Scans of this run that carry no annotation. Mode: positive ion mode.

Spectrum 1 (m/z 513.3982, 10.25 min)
```
[184.8888,999]
[104.9896,560]
[186.9987,483]
[129.9894,335]
[511.3672,313]
[346.8871,302]
[388.1497,302]
[294.0198,291]
[430.3225,274]
[429.0405,263]
```

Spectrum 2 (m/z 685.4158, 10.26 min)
```
[519.2634,999]
[149.0446,526]
[177.1124,485]
[496.2764,479]
[554.3307,473]
[666.4825,467]
[553.3456,432]
[683.4379,421]
[193.1288,403]
[552.3416,403]
```

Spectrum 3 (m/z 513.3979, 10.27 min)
```
[186.9945,999]
[184.8934,938]
[269.0035,825]
[511.4212,781]
[104.9891,703]
[266.8923,651]
[443.2805,617]
[331.2236,530]
[369.8191,521]
[155.0639,486]
```

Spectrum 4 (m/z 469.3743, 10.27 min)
```
[184.8936,999]
[298.9709,824]
[177.1203,716]
[281.2886,689]
[467.3802,662]
[273.7490,648]
[105.0072,621]
[286.0052,608]
[296.3156,594]
[328.2121,594]
```

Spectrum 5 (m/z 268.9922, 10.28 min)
```
[104.9916,999]
[186.9931,245]
[184.8896,90]
[161.1293,86]
[123.0797,78]
[184.9727,78]
[256.1330,78]
[223.1203,68]
[168.0658,66]
[228.1317,66]
```

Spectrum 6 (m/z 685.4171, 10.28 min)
```
[552.3280,999]
[519.2620,733]
[133.0862,672]
[497.2592,497]
[496.2620,442]
[404.7656,430]
[182.2029,375]
[553.3373,375]
[343.0099,357]
[683.3284,351]
```

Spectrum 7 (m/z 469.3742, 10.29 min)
```
[273.0415,999]
[301.2185,999]
[325.8165,945]
[385.1763,945]
[359.0652,927]
[121.1043,892]
[161.1040,892]
[239.1526,892]
[236.9803,838]
[267.8907,838]
```

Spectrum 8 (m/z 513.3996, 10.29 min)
```
[184.8903,999]
[133.0840,806]
[207.8951,698]
[186.9935,686]
[182.8987,662]
[408.6958,662]
[511.4053,650]
[269.0056,614]
[104.9920,578]
[307.8845,566]
```

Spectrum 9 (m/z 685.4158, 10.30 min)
```
[553.3354,999]
[665.4528,935]
[608.3967,834]
[519.2734,605]
[296.9794,550]
[520.2629,514]
[293.0856,504]
[346.2310,504]
[326.9482,495]
[439.1909,468]
```

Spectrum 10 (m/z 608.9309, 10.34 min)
```
[282.2822,999]
[173.1540,806]
[310.3151,774]
[310.3244,421]
[327.3314,405]
[607.3996,345]
[371.2446,341]
[283.2823,317]
[565.5745,317]
[606.4380,305]
```

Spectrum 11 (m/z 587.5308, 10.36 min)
```
[519.2622,999]
[585.4607,845]
[283.2823,742]
[154.0896,690]
[185.8936,669]
[357.1448,669]
[104.9903,608]
[585.5316,598]
[179.1373,577]
[284.8213,546]
```

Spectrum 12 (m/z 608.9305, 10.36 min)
```
[282.2808,999]
[310.3123,890]
[311.3094,297]
[566.5754,293]
[281.3018,284]
[266.9967,272]
[299.3086,265]
[355.0697,244]
[327.3487,237]
[565.5743,222]
```

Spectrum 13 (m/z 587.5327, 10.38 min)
```
[519.2616,999]
[190.9788,778]
[173.1357,735]
[352.0684,735]
[544.9670,735]
[585.5392,705]
[479.3243,690]
[546.8859,690]
[423.1982,676]
[332.8788,661]
```

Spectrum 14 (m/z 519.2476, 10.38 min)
```
[517.3686,999]
[357.1381,637]
[120.0061,560]
[200.1919,482]
[236.9956,456]
[241.0754,439]
[504.2201,439]
[123.1150,431]
[185.8916,431]
[247.0556,431]
```

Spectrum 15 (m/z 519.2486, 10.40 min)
```
[517.3774,999]
[517.4622,707]
[270.1540,584]
[323.9738,572]
[184.8949,528]
[358.1610,528]
[237.1453,483]
[354.9581,483]
[438.4066,483]
[265.8276,471]
```

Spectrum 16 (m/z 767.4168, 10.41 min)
```
[685.4337,999]
[686.4353,556]
[519.2512,169]
[269.2102,130]
[292.1769,130]
[542.0596,126]
[598.4375,124]
[687.4405,124]
[683.2653,118]
[102.1280,110]
```

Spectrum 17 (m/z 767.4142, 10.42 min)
```
[685.4362,999]
[686.4362,544]
[687.4387,294]
[108.0752,155]
[685.5764,102]
[104.9923,94]
[683.2578,81]
[424.9880,79]
[686.6077,72]
[688.4538,72]
```

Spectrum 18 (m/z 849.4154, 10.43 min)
```
[685.4326,999]
[686.4411,507]
[687.4440,237]
[285.1165,100]
[182.1976,89]
[847.6989,86]
[445.1239,82]
[414.8740,78]
[104.9896,75]
[445.9802,75]
```

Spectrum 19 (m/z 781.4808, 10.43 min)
```
[122.0958,999]
[119.0586,505]
[103.1240,155]
[475.9955,152]
[118.1248,149]
[117.0897,146]
[420.9433,146]
[237.9917,144]
[304.8755,141]
[268.9992,138]
```

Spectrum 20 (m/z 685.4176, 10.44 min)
```
[497.2773,999]
[665.4642,848]
[553.3444,498]
[609.3998,472]
[552.3376,426]
[496.2826,403]
[610.3997,314]
[184.8870,298]
[519.2604,298]
[608.3904,285]
```

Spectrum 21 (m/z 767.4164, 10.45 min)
```
[685.4397,999]
[686.4441,539]
[102.1283,113]
[687.4470,103]
[688.4651,83]
[108.0795,81]
[131.0074,47]
[558.0593,47]
[184.8951,43]
[520.2683,40]
```

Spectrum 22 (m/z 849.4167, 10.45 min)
```
[685.4409,999]
[686.4415,532]
[687.4517,130]
[186.9979,122]
[688.4503,80]
[186.1321,70]
[361.9704,62]
[105.0029,58]
[188.1487,56]
[189.1367,54]
```

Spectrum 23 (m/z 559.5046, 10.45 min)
```
[557.4480,999]
[502.9105,425]
[285.9106,401]
[218.1877,378]
[178.1119,354]
[236.9997,346]
[451.0313,346]
[295.0340,331]
[323.0671,331]
[129.9831,323]
```

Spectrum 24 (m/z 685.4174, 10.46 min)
```
[496.2723,999]
[609.4055,945]
[553.3362,845]
[497.2784,758]
[665.4636,658]
[610.4050,653]
[608.3958,525]
[552.3399,495]
[520.2666,416]
[519.2790,346]
```

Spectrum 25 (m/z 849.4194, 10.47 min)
```
[685.4412,999]
[686.4462,347]
[687.4432,215]
[186.9978,69]
[188.0041,45]
```

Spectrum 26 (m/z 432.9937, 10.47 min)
```
[104.9908,999]
[186.9960,902]
[184.8910,382]
[269.0052,272]
[266.9008,194]
[205.0023,131]
[185.0309,128]
[189.0559,120]
[269.0625,120]
[184.8443,105]
```

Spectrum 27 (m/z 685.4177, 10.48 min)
```
[496.2757,999]
[553.3419,996]
[609.4127,759]
[552.3365,623]
[608.4035,525]
[497.2724,505]
[665.4659,440]
[666.4617,305]
[184.8933,285]
```

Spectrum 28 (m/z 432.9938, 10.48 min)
```
[104.9924,999]
[186.9988,870]
[184.8902,246]
[268.9997,221]
[129.9948,140]
[247.9025,131]
[185.8901,127]
[188.0088,127]
[213.0960,120]
[273.1065,115]
```

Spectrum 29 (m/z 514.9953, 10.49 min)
```
[186.9966,999]
[269.0002,507]
[266.8969,417]
[184.8911,370]
[104.9917,306]
[105.9941,137]
[89.1045,133]
[185.9141,120]
[270.0029,105]
[209.8831,100]
```

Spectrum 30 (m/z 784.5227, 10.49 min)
```
[122.0974,999]
[119.0617,798]
[123.0988,418]
[269.0113,201]
[292.9930,157]
[124.0846,143]
[663.4219,143]
[119.9985,135]
[126.1041,135]
[741.4197,135]
```

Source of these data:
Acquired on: impact
Preparation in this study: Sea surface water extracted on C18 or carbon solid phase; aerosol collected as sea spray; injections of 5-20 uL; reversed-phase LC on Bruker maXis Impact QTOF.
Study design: Marine sea surface water and sea spray aerosol samples were collected over a period of weeks in a mesocosm-type study (CAICE). Surface water was extracted on C18 or carbon (CARB) solid-phase filters and compared with aerosol samples by LC-MS.
Method: injection 20 uL
Extract: C18 solid-phase filter
Material: sea surface water
Dataset: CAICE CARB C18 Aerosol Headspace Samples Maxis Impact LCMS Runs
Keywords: CAICE
